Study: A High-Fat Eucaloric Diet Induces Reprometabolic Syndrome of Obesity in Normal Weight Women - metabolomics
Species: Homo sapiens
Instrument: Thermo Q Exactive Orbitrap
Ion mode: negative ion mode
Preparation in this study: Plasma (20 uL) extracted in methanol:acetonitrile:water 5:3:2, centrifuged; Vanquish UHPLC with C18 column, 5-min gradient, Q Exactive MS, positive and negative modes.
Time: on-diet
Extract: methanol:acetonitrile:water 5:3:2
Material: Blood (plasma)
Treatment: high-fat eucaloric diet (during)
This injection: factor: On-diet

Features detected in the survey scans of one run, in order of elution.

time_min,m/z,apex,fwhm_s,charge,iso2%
4.17,170.978,4.0e4,8,-,-
4.17,129.003,3.9e4,8,-,-
4.17,163.050,3.9e4,15,-,-
4.17,196.977,3.7e4,11,-,-
4.17,202.903,3.7e4,14,-,-
4.17,142.061,3.7e4,22,-,-
4.17,178.950,3.4e4,7,-,-
4.17,184.903,3.3e4,12,-,-
4.17,189.041,3.0e4,15,-,-
4.17,262.819,2.7e4,15,-,-
4.17,102.987,2.4e4,2,-,-
4.17,198.905,2.3e4,4,-,-
4.18,152.046,1.9e5,26,-,-
4.18,178.061,1.5e5,30,-,-
4.18,130.982,1.4e5,13,-,-
4.18,189.007,1.4e5,25,-,-
4.18,124.039,5.4e4,21,-,-
4.18,237.992,4.8e4,24,-,-
4.18,241.933,4.7e4,14,-,-
4.18,208.072,3.6e4,16,-,-
4.18,272.959,3.3e4,11,-,-
4.18,230.948,3.3e4,9,-,-
4.18,156.908,3.0e4,8,-,-
4.18,153.041,2.8e4,17,-,-
4.21,117.020,4.9e4,9,-,-
4.21,209.068,4.0e4,14,-,-
4.21,223.083,3.3e4,15,-,-
4.21,122.043,2.6e4,9,-,-
4.23,238.870,2.4e5,38,-,-
4.23,234.872,2.1e5,33,-,-
4.23,236.870,1.4e5,40,-,-
4.23,84.019,7.9e4,26,-,-
4.23,258.943,6.0e4,8,-,-
4.23,123.038,4.3e4,21,-,-
4.23,90.970,4.0e4,20,-,-
4.23,123.030,3.9e4,15,-,-
4.23,172.885,3.8e4,14,-,-
4.23,221.068,3.5e4,13,-,-
4.23,212.937,3.5e4,14,-,-
4.23,99.007,3.4e4,13,-,-
4.23,193.926,3.2e4,9,-,-
4.23,184.072,3.1e4,23,-,-
4.23,181.966,2.8e4,10,-,-
4.23,94.976,2.6e4,27,-,-
4.23,183.077,2.6e4,4,-,-
4.23,126.038,2.4e4,17,-,-
4.23,164.895,3.9e5,27,-,-
4.23,161.893,3.7e5,29,-,-
4.23,158.892,3.4e5,27,-,-
4.23,240.871,3.4e5,38,-,-
4.23,146.960,2.7e5,20,-,-
4.23,140.045,2.5e5,29,-,-
4.23,160.976,2.4e5,20,-,-
4.23,237.871,2.3e5,35,-,-
4.23,174.991,1.8e5,26,-,-
4.23,139.050,1.7e5,29,-,-
4.23,242.873,1.5e5,34,-,-
4.23,239.871,1.3e5,39,-,-
4.23,159.978,7.7e4,10,-,-
4.23,132.981,6.7e4,14,-,-
4.23,152.970,6.5e4,13,-,-
4.23,149.035,6.1e4,22,-,-
4.23,150.937,4.8e4,22,-,-
4.23,246.887,4.4e4,24,-,-
4.23,131.045,3.2e4,4,-,-
4.23,150.889,2.6e4,10,-,-
4.23,115.002,2.3e4,38,-,-
4.23,151.070,2.2e4,2,-,-
4.23,198.931,2.1e4,6,-,-
4.24,135.019,1.0e5,28,-,-
4.24,182.056,5.9e4,32,-,-
4.24,177.041,4.8e4,19,-,-
4.24,260.902,3.3e4,13,-,-
4.24,134.896,2.8e4,7,-,-
4.24,144.040,2.4e4,16,-,-
4.24,197.067,2.3e4,14,-,-
4.25,196.072,3.8e4,19,-,-
4.25,133.922,2.7e4,21,-,-
4.25,192.964,2.6e4,14,-,-
4.25,230.068,2.6e4,7,-,-
4.25,168.910,2.5e4,4,-,-
4.25,194.056,5.4e4,15,-,-
4.25,94.982,2.7e4,6,-,-
4.26,118.965,9.4e4,18,-,-
4.26,140.034,3.9e4,10,-,-
4.26,195.052,2.7e4,8,-,-
4.26,198.905,2.5e4,13,-,-
4.26,238.954,8.2e4,19,-,-
4.26,168.948,3.6e4,31,-,-
4.26,214.896,2.6e4,9,-,-
4.26,165.066,2.3e4,7,-,-
4.27,110.023,1.2e5,30,-,-
4.27,85.039,5.4e4,37,-,-
4.27,121.003,3.4e4,22,-,-
4.27,155.056,3.1e4,12,-,-
4.27,131.045,2.8e4,3,-,-
4.28,196.943,5.8e4,20,-,-
4.28,178.932,4.4e4,17,-,-
4.28,200.880,3.8e4,14,-,-
4.28,116.934,2.4e4,14,-,-
4.28,125.928,2.1e4,9,-,-
4.29,252.970,2.8e4,13,-,-
4.29,241.870,2.0e4,7,-,-
4.29,158.056,2.0e4,15,-,-
4.29,258.906,1.7e4,7,-,-
4.30,224.938,1.3e5,20,-,-
4.30,169.061,1.1e5,21,-,-
4.30,94.003,5.5e4,24,-,-
4.30,167.045,4.4e4,19,-,-
4.30,256.866,2.7e4,24,-,-
4.30,207.052,2.2e4,23,-,-
4.30,190.928,2.1e4,11,-,-
4.30,341.796,1.9e4,5,-,-
4.30,164.926,1.7e4,4,-,-
4.30,116.924,1.1e5,8,-,-
4.30,256.910,3.8e4,22,-,-
4.30,247.886,2.0e4,13,-,-
4.30,145.922,1.9e4,6,-,-
4.30,181.061,1.6e4,3,-,-
4.33,100.998,1.3e5,5,-,-
4.34,207.105,1.5e4,18,-,-
4.36,134.896,2.1e4,9,-,-
4.36,165.018,1.7e4,25,-,-
4.37,138.909,2.6e4,14,-,-
4.37,100.925,2.1e4,12,-,-
4.37,116.893,1.9e4,4,-,-
4.37,230.948,1.5e4,6,-,-
4.37,124.058,1.5e4,3,-,-
4.37,259.819,1.3e4,4,-,-
4.37,145.097,1.9e4,5,-,-
4.37,137.071,1.8e4,7,-,-
4.37,168.910,1.6e4,12,-,-
4.37,140.939,1.6e4,2,-,-
4.37,142.943,1.5e4,4,-,-
4.39,145.086,1.5e4,3,-,-
4.39,228.915,1.4e4,13,-,-
4.40,192.928,1.8e4,15,-,-
4.40,206.980,1.3e4,5,-,-
4.40,66.016,1.2e4,3,-,-
4.42,253.866,2.0e4,23,-,-
4.42,270.860,1.7e4,22,-,-
4.42,192.948,1.2e4,4,-,-
4.43,241.870,1.4e4,16,-,-
4.44,183.040,1.3e4,15,-,-
4.45,254.865,2.0e4,18,-,-
4.45,210.913,1.3e4,8,-,-
4.45,189.041,1.3e4,3,-,-
4.45,187.097,1.2e4,5,-,-
4.45,164.926,1.3e4,6,-,-
4.45,348.998,1.2e4,2,-,-
4.45,110.071,1.2e4,5,-,-
4.47,250.867,1.6e4,17,-,-
4.47,269.861,1.6e4,24,-,-
4.47,198.901,1.2e4,3,-,-
4.47,266.862,1.8e4,20,-,-
4.47,252.865,1.4e4,4,-,-
4.47,151.014,1.4e4,19,-,-
4.47,169.025,1.4e4,4,-,-
4.47,193.926,1.3e4,14,-,-
4.51,155.056,1.5e4,10,-,-
4.51,258.922,1.3e4,5,-,-
4.51,258.906,1.2e4,4,-,-
4.51,116.923,4.7e4,15,-,-
4.51,190.888,1.6e4,14,-,-
4.51,186.051,1.6e4,28,-,-
4.51,183.052,1.6e4,13,-,-
4.51,272.959,1.3e4,3,-,-
4.51,189.041,1.2e4,4,-,-
4.52,172.965,1.3e4,9,-,-
4.53,192.041,1.2e4,7,-,-
4.54,208.939,1.4e4,14,-,-
4.56,155.070,1.2e4,15,-,-
4.57,118.926,1.7e5,4,-,-
4.57,116.961,1.9e4,9,-,-
4.59,129.018,1.2e4,6,-,-
4.60,258.944,1.2e4,4,-,-
4.60,118.926,1.7e5,5,-,-
4.60,272.861,2.3e4,24,-,-
4.60,172.965,1.4e4,3,-,-
4.60,142.013,1.3e4,15,-,-
4.60,160.024,1.2e4,10,-,-
4.61,83.026,1.9e4,9,-,-
4.61,124.998,1.2e4,13,-,-
4.66,185.056,1.3e4,20,-,-
4.67,128.958,2.9e4,34,-,-
4.67,190.061,1.3e4,2,-,-
4.67,172.964,1.3e4,9,-,-
4.67,174.933,1.2e4,15,-,-
4.68,118.926,1.4e5,5,-,-
4.68,172.997,1.3e4,11,-,-
4.68,172.949,1.4e4,10,-,-
4.68,217.854,1.2e4,4,-,-
4.70,89.034,1.2e4,6,-,-
4.78,116.923,2.7e4,3,-,-
4.78,83.026,1.6e4,3,-,-
4.78,172.965,1.5e4,14,-,-
4.78,350.861,1.3e4,10,-,-
4.78,155.009,1.3e4,8,-,-
4.79,184.036,1.3e4,11,-,-
4.81,118.926,1.3e5,6,-,-
4.81,116.924,3.3e4,3,-,-
4.81,178.932,1.5e4,9,-,-
4.82,274.897,1.2e4,9,-,-
4.82,214.939,1.2e4,6,-,-
4.83,192.928,1.4e4,3,-,-
4.83,115.998,1.3e4,3,-,-
4.83,135.066,1.2e4,13,-,-
4.88,118.926,1.3e5,4,-,-
4.88,116.924,3.3e4,5,-,-
4.89,203.057,1.3e4,7,-,-
4.89,122.966,1.2e4,4,-,-
4.93,118.926,1.2e5,3,-,-
